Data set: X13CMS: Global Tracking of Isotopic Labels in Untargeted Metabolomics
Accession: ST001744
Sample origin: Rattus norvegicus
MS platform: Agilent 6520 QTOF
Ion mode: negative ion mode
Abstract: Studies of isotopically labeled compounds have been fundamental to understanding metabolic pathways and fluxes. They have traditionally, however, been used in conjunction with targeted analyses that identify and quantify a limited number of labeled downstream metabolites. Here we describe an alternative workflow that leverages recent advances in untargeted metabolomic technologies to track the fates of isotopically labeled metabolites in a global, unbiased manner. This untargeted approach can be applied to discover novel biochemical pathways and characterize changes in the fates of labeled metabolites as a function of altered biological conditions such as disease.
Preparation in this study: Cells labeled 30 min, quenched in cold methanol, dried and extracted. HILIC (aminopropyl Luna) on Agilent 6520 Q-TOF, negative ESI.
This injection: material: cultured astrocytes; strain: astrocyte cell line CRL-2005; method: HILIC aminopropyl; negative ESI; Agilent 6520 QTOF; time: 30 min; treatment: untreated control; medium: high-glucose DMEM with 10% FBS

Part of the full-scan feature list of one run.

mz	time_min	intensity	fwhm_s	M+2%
97.029	1.69	2.4e4	7	-
433.314	1.69	2.3e4	6	-
669.430	1.69	1.3e4	6	-
433.201	1.69	1.2e4	6	-
91.037	1.69	1.2e4	5	-
497.178	1.69	1.1e4	5	-
127.040	1.69	1.1e4	5	-
60.994	1.71	3.2e4	7	-
162.055	1.71	2.4e4	5	-
128.071	1.71	2.2e4	6	-
799.368	1.71	1.9e4	4	-
843.388	1.71	1.7e4	6	23
237.092	1.71	1.1e4	6	-
288.065	1.71	1.1e4	6	-
385.175	1.72	1.6e5	5	4
445.195	1.72	4.5e4	5	-
355.165	1.72	4.2e4	5	-
429.189	1.74	1.9e5	6	8
149.060	1.74	1.1e5	8	3
289.101	1.74	6.1e4	4	-
465.166	1.74	1.1e4	6	-
489.208	1.75	2.6e4	7	-
165.040	1.75	2.5e4	5	-
388.154	1.75	1.6e4	6	-
233.045	1.77	2.0e5	4	-
173.024	1.77	2.0e5	4	-
219.029	1.77	2.2e4	4	-
285.097	1.77	1.8e4	41	-
135.045	1.77	1.7e4	8	-
123.051	1.77	1.5e4	6	-
134.061	1.77	1.4e4	4	-
181.086	1.77	1.3e4	4	-
153.018	1.77	1.3e4	4	-
868.564	1.78	1.6e4	4	-
126.995	1.78	1.5e4	4	-
866.553	1.78	1.3e4	4	-
870.578	1.78	1.3e4	4	-
307.209	1.78	1.1e4	5	-
111.045	1.78	1.0e4	7	-
109.040	1.78	1.0e4	6	-
846.578	1.80	2.7e4	5	-
844.570	1.80	1.5e4	5	-
842.550	1.80	1.4e4	4	-
146.024	1.81	5.4e5	4	-
251.127	1.81	1.2e5	4	-
820.561	1.81	7.0e4	5	14
818.554	1.81	4.2e4	7	-
209.117	1.81	3.8e4	5	-
117.048	1.81	1.8e4	5	-
792.531	1.83	7.0e4	4	-
145.122	1.83	3.4e4	8	-
144.045	1.83	2.6e4	4	-
790.532	1.83	2.1e4	6	-
73.030	1.83	1.7e4	48	-
97.036	1.83	1.6e4	4	-
178.086	1.85	1.1e5	3	-
417.153	1.85	2.8e4	4	-
190.143	1.85	2.0e4	3	-
75.045	1.85	1.9e4	10	-
312.288	1.85	1.8e4	3	-
86.025	1.85	1.4e4	5	-
298.271	1.85	1.3e4	3	-
556.321	1.86	6.5e5	4	7
297.132	1.86	3.8e5	12	-
584.351	1.86	3.3e5	4	6
582.340	1.86	2.5e5	4	-
604.321	1.86	7.0e4	4	-
580.335	1.86	4.9e4	4	-
409.232	1.86	4.1e4	5	-
606.335	1.86	2.9e4	4	25
570.338	1.86	2.8e4	5	-
628.322	1.86	2.7e4	4	-
542.323	1.86	2.6e4	5	-
630.335	1.86	2.3e4	4	-
1017.676	1.86	2.3e4	4	-
435.248	1.86	2.2e4	4	-
568.343	1.86	2.2e4	4	-
989.647	1.86	2.1e4	4	-
1015.662	1.86	1.9e4	4	-
149.000	1.86	1.8e4	8	-
534.301	1.86	1.7e4	4	-
618.338	1.86	1.7e4	7	22
748.513	1.86	1.3e4	8	-
616.323	1.86	1.2e4	7	-
746.498	1.86	1.2e4	8	-
341.278	1.86	1.2e4	4	-
602.330	1.86	1.1e4	4	-
528.282	1.88	4.8e4	12	25
590.307	1.88	3.2e4	7	19
451.324	1.88	1.5e4	22	-
325.182	1.88	1.1e4	10	-
484.300	1.88	1.1e4	7	-
506.288	1.89	2.0e4	9	-
281.246	1.91	2.9e4	21	-
379.248	1.91	1.1e4	23	-
299.137	1.91	1.0e4	12	-
253.215	1.92	1.5e4	28	-
351.217	1.94	1.4e4	40	-
333.109	1.94	1.2e4	12	-
480.300	1.97	2.1e4	17	-
91.023	1.99	2.2e4	13	-
514.319	1.99	1.4e4	22	-
103.076	2.00	1.1e4	13	-
526.287	2.02	2.6e4	18	-
225.160	2.03	1.4e4	17	-
165.054	2.05	2.7e4	7	-
524.273	2.05	2.7e4	24	-
313.127	2.06	2.0e4	19	-
172.957	2.08	1.2e5	39	-
473.275	2.08	2.9e4	18	-
478.288	2.10	3.9e4	22	-
500.273	2.11	3.9e4	31	-
285.045	2.13	1.2e4	39	-
388.152	2.14	9.8e4	16	5
451.148	2.14	1.5e4	18	-
452.275	2.17	1.6e4	34	-
121.040	2.21	2.7e5	16	-
151.039	2.21	2.1e4	8	-
133.086	2.22	2.1e4	34	-
41.999	2.22	1.6e4	18	-
296.080	2.46	1.3e4	25	-
134.046	2.47	4.0e4	20	-
125.034	2.49	1.8e4	18	-
519.258	2.50	1.3e4	22	13
44.999	2.52	2.1e5	22	-
140.985	2.52	4.5e4	18	5
257.068	2.52	2.4e4	20	8
342.085	2.52	2.1e4	11	-
403.302	2.53	1.5e5	21	4
271.083	2.53	3.3e4	25	8
293.176	2.53	2.8e4	19	9
375.271	2.53	2.7e4	22	-
459.198	2.53	1.4e4	17	-
431.206	2.55	1.8e4	22	-
475.232	2.55	1.7e4	23	-
281.105	2.56	1.5e4	219	-
554.339	2.60	1.4e4	57	-
356.100	2.60	1.2e4	17	-
165.076	2.61	3.8e4	27	-
540.269	2.64	1.1e4	15	-
155.000	2.66	1.1e5	193	6
339.197	2.77	1.9e5	28	8
417.318	2.81	2.6e5	21	4
389.287	2.81	5.2e4	21	5
473.213	2.81	3.1e4	22	-
695.305	2.81	1.3e4	23	-
285.098	2.83	2.5e4	214	-
265.145	2.94	6.2e4	20	8
325.182	3.00	4.0e5	22	6
263.095	3.00	1.0e4	136	-
533.238	3.03	1.2e4	19	16
111.019	3.08	6.2e4	22	-
161.044	3.08	2.3e4	53	-
243.026	3.08	1.8e4	53	40
267.070	3.08	1.3e4	49	-
135.029	3.13	1.3e4	51	-
519.224	3.21	1.3e4	22	-
311.166	3.22	4.2e5	22	6
113.050	3.31	1.5e4	46	-
151.060	3.33	3.3e4	39	-
113.020	3.38	1.7e4	58	-
91.040	3.41	1.6e4	37	-
112.051	3.44	2.0e5	44	-
297.150	3.46	1.7e5	22	6
90.011	3.47	1.4e4	13	-
283.262	4.08	1.0e6	37	-
285.267	4.10	2.5e4	35	-
253.090	4.14	5.0e4	56	-
111.019	4.14	2.5e4	42	-
379.248	4.14	2.1e4	35	-
284.265	4.16	2.0e5	34	-
229.051	4.16	1.1e4	22	-
405.317	4.21	1.1e4	31	-
243.060	4.27	2.0e4	40	-
303.229	4.30	1.3e4	28	-
281.246	4.33	1.2e5	32	-
181.070	4.33	1.1e5	52	-
121.049	4.35	9.7e4	52	-
165.075	4.35	2.9e4	57	-
187.005	4.42	7.3e4	19	6
269.245	4.44	1.8e4	38	-
93.009	4.55	2.1e4	17	-
135.970	4.60	1.4e4	20	-
279.230	4.61	1.9e4	36	-
172.987	4.66	2.5e4	20	-
351.217	4.71	3.8e4	32	12
511.467	4.72	1.2e4	23	-
255.231	4.74	1.9e6	36	2
253.214	4.86	3.8e4	35	-
435.292	4.93	5.0e4	27	6
153.015	4.94	2.9e4	84	-
188.985	4.97	1.8e4	15	-
297.240	5.04	1.1e4	42	-
215.031	5.05	6.9e4	142	-
241.071	5.05	2.2e4	17	-
241.214	5.08	2.2e4	38	-
217.030	5.16	2.4e4	144	-
256.057	5.25	3.5e4	76	-
627.191	5.32	1.7e4	43	-
447.130	5.36	3.2e4	40	-
